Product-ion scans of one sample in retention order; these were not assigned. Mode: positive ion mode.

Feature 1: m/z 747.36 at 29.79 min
703.526 100
622.562 75
623.558 59
464.414 14
425.369 14
687.327 12
337.328 9
688.560 9
704.545 8
463.495 8
465.374 7
601.529 6
645.030 6
483.678 6
480.561 6
462.045 5
490.094 5
386.381 5

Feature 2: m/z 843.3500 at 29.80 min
782.534 100
783.513 80
784.575 69
560.261 17
799.480 15
659.526 7
557.398 5
538.400 5
586.258 5
800.566 5
768.705 4
774.284 4
798.474 4
755.559 4

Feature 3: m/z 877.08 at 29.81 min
816.541 100
788.450 63
818.486 55
817.562 48
809.674 37
791.525 34
591.327 26
808.673 22
728.668 21
807.522 19
789.687 19
787.607 19
832.441 17
590.391 17
757.674 15
831.208 14
815.550 13
857.622 12

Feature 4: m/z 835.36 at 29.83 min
774.425 100
776.580 89
775.530 61
651.551 17
652.626 17
650.657 15
552.309 9
747.672 7
793.422 6
791.326 6
777.668 5
649.842 4
487.456 4

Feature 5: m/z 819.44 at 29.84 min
759.507 100
775.490 68
760.464 46
758.882 41
761.405 28
776.505 25
677.574 21
777.513 20
635.429 10
538.320 10
678.634 8
536.378 8
744.601 7
636.563 6
750.511 5
562.436 5
743.811 5
478.521 5

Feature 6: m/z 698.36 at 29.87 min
573.477 100
574.445 49
551.444 19
575.589 11
552.599 10

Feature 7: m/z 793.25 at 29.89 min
749.475 100
733.452 47
748.651 39
750.487 25
732.521 19
651.555 17
373.254 10
509.383 8
538.128 8
650.495 8
465.310 6
751.586 6
507.372 6
508.298 6
512.355 6
669.679 5
510.364 5
668.612 5

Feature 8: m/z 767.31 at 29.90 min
707.467 100
725.611 76
723.508 73
708.458 49
625.527 21
724.517 20
584.564 7
626.490 6
421.243 6
349.328 6
643.646 6
583.525 6
642.602 6

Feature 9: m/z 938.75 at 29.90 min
870.471 100
851.536 93
812.525 76
826.544 66
810.714 49
879.508 44
852.563 41
869.398 40
880.529 34
782.615 33
878.501 31
825.551 29
798.521 29
811.592 28
850.469 27
756.552 25
871.488 25
784.696 24

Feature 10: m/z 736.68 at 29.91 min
693.420 100
479.430 76
480.362 58
692.485 48
611.418 38
415.410 35
301.170 21
481.358 21
677.415 19
613.714 19
694.395 19
427.062 17
616.643 16
703.595 16
413.429 16
453.379 16
678.240 13
509.199 13

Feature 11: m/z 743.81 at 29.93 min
683.478 100
685.428 53
684.484 38
559.500 6

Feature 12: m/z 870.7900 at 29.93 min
811.541 100
812.563 68
810.562 47
801.489 36
757.562 31
802.455 23
809.564 19
813.683 16
796.586 13
758.555 13
756.567 12
783.498 10
784.526 10
785.612 9
586.308 8
687.400 7
797.607 7
795.893 7

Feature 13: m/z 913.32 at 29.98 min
824.456 100
825.461 53
852.523 19
911.709 19
509.396 16
853.505 16
854.699 13
750.814 12
827.632 11
844.692 10
844.047 9
756.691 7
893.570 7
627.284 6
851.546 5
866.749 5
826.471 5
629.330 5

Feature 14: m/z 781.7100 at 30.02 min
723.496 100
721.444 62
599.527 44
722.591 17
597.505 12
598.522 5
577.616 5

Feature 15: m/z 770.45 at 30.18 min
711.426 100
710.485 82
726.568 81
465.257 46
485.346 37
645.423 20
727.440 15
466.316 11
486.401 9
586.621 8
463.228 8
646.595 8
725.369 6
505.340 5
728.557 5
667.533 4
712.480 4

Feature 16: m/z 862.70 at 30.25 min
802.499 100
678.618 27
801.583 20
774.551 15
818.628 14
803.577 12
577.288 10
578.328 8
804.583 7
576.267 6
843.691 4
819.616 4

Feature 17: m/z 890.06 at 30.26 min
820.571 100
829.477 95
830.552 91
832.526 70
831.498 57
801.483 53
822.638 48
821.611 39
804.580 38
828.439 28
803.497 26
772.594 21
802.457 18
725.553 17
814.595 17
705.393 13
805.612 13
762.514 12

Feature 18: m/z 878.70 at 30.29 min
810.575 100
809.602 47
819.503 19
818.536 19
791.581 16
820.515 11
817.837 7
804.543 6
792.578 6
808.662 4

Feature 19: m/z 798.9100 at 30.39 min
739.487 100
740.455 33
738.581 14
615.473 8

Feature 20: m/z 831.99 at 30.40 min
773.469 100
771.453 55
772.494 39
649.711 33
756.650 15
647.522 13
648.846 11
757.619 5

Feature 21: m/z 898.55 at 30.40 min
830.552 100
829.549 69
810.525 53
811.516 45
772.540 44
812.521 29
839.471 29
840.520 25
756.572 23
838.518 22
785.556 22
814.469 15
783.567 13
762.663 13
782.567 12
784.630 12
824.532 11
813.498 11

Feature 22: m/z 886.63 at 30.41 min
827.484 100
773.528 65
828.482 64
826.491 49
817.472 39
818.557 38
801.517 37
757.516 36
799.593 34
839.874 31
774.547 27
802.625 26
840.937 23
758.613 21
772.497 21
800.602 19
704.710 15
798.701 15

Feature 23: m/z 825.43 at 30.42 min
781.496 100
765.493 72
568.277 70
764.572 40
780.500 28
496.290 19
544.273 18
766.505 14
756.596 12
783.610 12
540.230 10
782.586 9
539.324 7
569.453 6
570.440 6
641.485 6
757.714 5
763.620 5

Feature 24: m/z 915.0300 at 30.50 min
856.478 100
855.464 80
845.510 79
826.551 74
827.486 72
854.513 70
868.502 41
772.455 36
756.549 34
846.446 29
829.515 28
853.495 21
785.580 21
801.546 20
799.546 17
798.617 17
828.590 16
867.444 15

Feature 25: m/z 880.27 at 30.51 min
810.588 100
819.510 32
791.476 32
820.497 19
793.526 17
792.499 16
811.603 15
804.486 6
821.539 6
782.642 4

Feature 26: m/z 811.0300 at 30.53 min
751.515 100
750.491 58
627.686 25
626.904 16
752.548 13
628.608 4

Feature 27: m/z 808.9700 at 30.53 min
749.528 100
748.852 37
625.589 36
624.766 6

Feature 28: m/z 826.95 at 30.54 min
767.502 100
757.519 51
768.527 38
766.517 37
758.627 14
643.536 8
544.320 7

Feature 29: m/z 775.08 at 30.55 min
714.589 100
713.975 43
715.479 36
716.480 13
649.554 13
650.626 7
590.399 7
731.520 4

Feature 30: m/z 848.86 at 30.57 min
789.535 100
790.514 33
788.460 25
780.536 21
665.519 9
664.730 5
666.690 4

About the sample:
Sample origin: Mus musculus
Instrument: LTQ FT
Preparation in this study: Tissue sections analysed by nanospray desorption electrospray ionization (nanoDESI) on LTQ FT with data-dependent acquisition; various spray solvents (methanol, acetonitrile, acetone, ethyl acetate) and m/z ranges.
Material: trunk tissue section
Time: embryonic day 12.5
Title: mouse embryo tissue section nanoDESI data dependent collection
Accession: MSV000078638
